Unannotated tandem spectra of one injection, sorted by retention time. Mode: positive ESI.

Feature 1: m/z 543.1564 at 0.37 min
1. 291.0712  13
2. 275.0756  18
3. 159.0281  100

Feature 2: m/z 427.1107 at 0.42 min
1. 357.3752  5
2. 298.0519  8
3. 291.0695  37
4. 270.9842  5
5. 177.0329  7
6. 167.8040  4
7. 159.0280  100
8. 136.0624  33

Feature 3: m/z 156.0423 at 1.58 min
1. 156.0423  56
2. 132.9589  4
3. 131.9743  55
4. 130.0635  6
5. 115.9639  7
6. 114.9655  5
7. 113.9638  100
8. 108.9583  5
9. 90.9478  25
10. 74.0968  10
11. 72.9374  64

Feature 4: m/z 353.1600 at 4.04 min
1. 353.1576  100
2. 297.9011  7
3. 292.2281  11
4. 228.9450  6
5. 210.1115  6
6. 58.9080  5

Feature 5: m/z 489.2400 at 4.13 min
1. 489.2450  25
2. 443.2328  9
3. 398.9821  5
4. 387.2058  24
5. 370.1967  6
6. 369.1956  100
7. 351.1837  40
8. 333.1745  10
9. 318.7182  6
10. 269.1058  30
11. 247.0860  10
12. 229.0755  52
13. 191.2334  5
14. 90.0775  5
15. 84.0815  5
16. 74.8998  4

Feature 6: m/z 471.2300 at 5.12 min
1. 369.1950  46
2. 352.1866  5
3. 351.1848  100
4. 333.1736  37
5. 269.1056  6
6. 247.0856  22
7. 243.0900  12
8. 229.0750  48
9. 213.0795  4

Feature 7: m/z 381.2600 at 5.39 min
1. 381.2632  100
2. 368.8473  2
3. 292.0301  2
4. 67.9618  2
5. 67.0548  2

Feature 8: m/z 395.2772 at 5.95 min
1. 395.2770  100
2. 210.1207  1
3. 66.9125  1

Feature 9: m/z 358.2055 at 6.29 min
1. 358.2076  5
2. 353.2008  19
3. 336.1920  9
4. 335.1893  100
5. 317.1790  39

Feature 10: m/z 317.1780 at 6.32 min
1. 317.1789  100
2. 270.8870  21
3. 155.0709  21
4. 131.0852  26
5. 127.0163  19
6. 125.1351  19
7. 62.0264  18

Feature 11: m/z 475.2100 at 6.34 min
1. 475.2128  100
2. 457.2026  7
3. 439.2265  7
4. 392.3325  6
5. 228.9789  31
6. 210.9683  23
7. 190.9631  9
8. 172.9516  46

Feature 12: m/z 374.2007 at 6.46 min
1. 369.1945  19
2. 352.1875  12
3. 351.1847  100
4. 333.1737  35

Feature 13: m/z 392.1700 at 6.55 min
1. 370.1611  8
2. 369.1579  100
3. 351.1472  77
4. 309.0986  16
5. 297.0986  10
6. 295.0841  20
7. 209.0475  7
8. 203.0215  7
9. 201.0423  8
10. 199.0262  28
11. 189.0056  44
12. 181.0528  9
13. 174.9902  19
14. 170.9956  8
15. 169.0158  16
16. 167.0358  8
17. 157.0160  18
18. 149.0237  26

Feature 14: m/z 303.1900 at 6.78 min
1. 303.1934  100
2. 262.9549  6
3. 252.8826  6
4. 182.0460  7
5. 133.1017  8
6. 131.0857  9
7. 126.1102  7
8. 119.0857  10
9. 107.0864  8
10. 105.0698  9
11. 95.0861  8
12. 91.0548  8
13. 63.8982  6

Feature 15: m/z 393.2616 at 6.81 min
1. 393.2613  100
2. 389.1809  5
3. 371.1725  26
4. 369.1741  22
5. 353.1652  8
6. 351.1628  22
7. 215.0566  4
8. 189.0061  30
9. 132.9711  4

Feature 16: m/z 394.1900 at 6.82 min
1. 372.1779  8
2. 371.1740  66
3. 370.1767  6
4. 353.1623  36
5. 227.0581  7
6. 213.0425  24
7. 203.0217  7
8. 201.0431  7
9. 199.0262  7
10. 189.0061  100
11. 187.0267  7
12. 185.0106  7
13. 174.9901  42
14. 170.9956  20
15. 167.0367  9
16. 145.0156  9
17. 143.0002  16
18. 131.0001  7

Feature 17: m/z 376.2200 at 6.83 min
1. 371.2087  10
2. 354.2027  10
3. 353.2002  100
4. 335.1904  65
5. 323.2907  7
6. 128.1012  5
7. 95.9758  5

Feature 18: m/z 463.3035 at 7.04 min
1. 463.3038  100
2. 395.3327  5
3. 375.2527  10
4. 301.2111  5
5. 145.0858  9
6. 126.0223  6
7. 109.1015  5
8. 98.0228  4
9. 95.0857  6
10. 94.8681  4
11. 86.0966  6
12. 81.0700  6
13. 67.0544  4

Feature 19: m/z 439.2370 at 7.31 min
1. 393.2314  11
2. 360.2218  5
3. 338.2097  9
4. 337.2052  100
5. 320.1974  5
6. 319.1948  80
7. 112.9996  5

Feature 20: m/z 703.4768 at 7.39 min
1. 703.4779  31
2. 391.2463  19
3. 335.2191  30
4. 184.0734  100
5. 86.0966  9

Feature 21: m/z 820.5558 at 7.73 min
1. 184.0736  100
2. 140.0679  15
3. 86.0966  14

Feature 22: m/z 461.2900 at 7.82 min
1. 461.2865  100
2. 337.2731  12
3. 217.9483  6
4. 147.0144  8
5. 134.8863  6
6. 126.0218  7
7. 125.0215  8
8. 106.8959  8
9. 81.0701  11
10. 71.0860  6
11. 67.0544  11
12. 53.0337  5

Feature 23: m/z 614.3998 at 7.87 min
1. 352.1714  8
2. 335.1621  9
3. 334.1590  100
4. 277.0887  9
5. 275.0735  11
6. 90.9480  6
7. 86.0970  8
8. 55.9349  11
9. 50.9374  7

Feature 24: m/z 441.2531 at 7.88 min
1. 395.2462  7
2. 359.1323  7
3. 358.4152  7
4. 339.2215  100
5. 321.2112  57
6. 258.1480  7
7. 184.0736  11
8. 158.0351  7
9. 128.0196  7
10. 71.0647  5
11. 57.0667  6

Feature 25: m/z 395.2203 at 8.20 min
1. 367.1992  18
2. 349.1892  62
3. 331.1779  100
4. 313.1671  36
5. 203.0216  29
6. 199.0267  20
7. 195.0674  17
8. 189.0060  75
9. 187.0267  23
10. 177.0060  49
11. 174.9902  77
12. 173.0109  56
13. 170.9951  17
14. 158.9953  35
15. 145.0161  25
16. 131.0003  19
17. 116.9845  19
18. 116.9720  35

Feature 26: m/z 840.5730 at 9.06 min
1. 781.4962  20
2. 769.2498  5
3. 658.5089  10
4. 657.5093  67
5. 555.3003  6
6. 184.0735  63
7. 146.9819  45
8. 120.0667  5
9. 86.0965  100
10. 71.0735  5

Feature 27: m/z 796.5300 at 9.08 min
1. 613.4794  5
2. 184.0735  100
3. 146.9820  15
4. 125.0002  4
5. 86.0966  29
6. 59.0497  4

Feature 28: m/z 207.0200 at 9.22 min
1. 184.0018  11
2. 165.9912  5
3. 156.9909  6
4. 133.9748  39
5. 116.9723  6
6. 115.9642  100
7. 113.9638  4

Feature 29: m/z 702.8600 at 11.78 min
1. 362.9270  12
2. 294.9388  4
3. 226.9519  100
4. 158.9644  58
5. 90.9768  50

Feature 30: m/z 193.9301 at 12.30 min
1. 193.9305  43
2. 188.9249  100
3. 170.9735  43
4. 170.9143  22
5. 156.9578  5
6. 142.9782  23
7. 141.9707  21
8. 135.0441  67
9. 129.9790  8
10. 113.9636  4
11. 111.9685  15
12. 82.9333  9
13. 58.0656  21

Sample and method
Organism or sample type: Mus musculus
Mass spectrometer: Q Exactive
Study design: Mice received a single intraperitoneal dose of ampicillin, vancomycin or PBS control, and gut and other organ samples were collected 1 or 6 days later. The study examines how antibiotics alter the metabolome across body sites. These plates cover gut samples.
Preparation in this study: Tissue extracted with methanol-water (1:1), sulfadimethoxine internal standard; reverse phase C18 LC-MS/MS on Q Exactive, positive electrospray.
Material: colon
Method: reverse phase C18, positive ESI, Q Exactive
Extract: methanol-water (1:1)
Project: ABX 3D Mouse Plates 1-16
Tags: 3DMouse
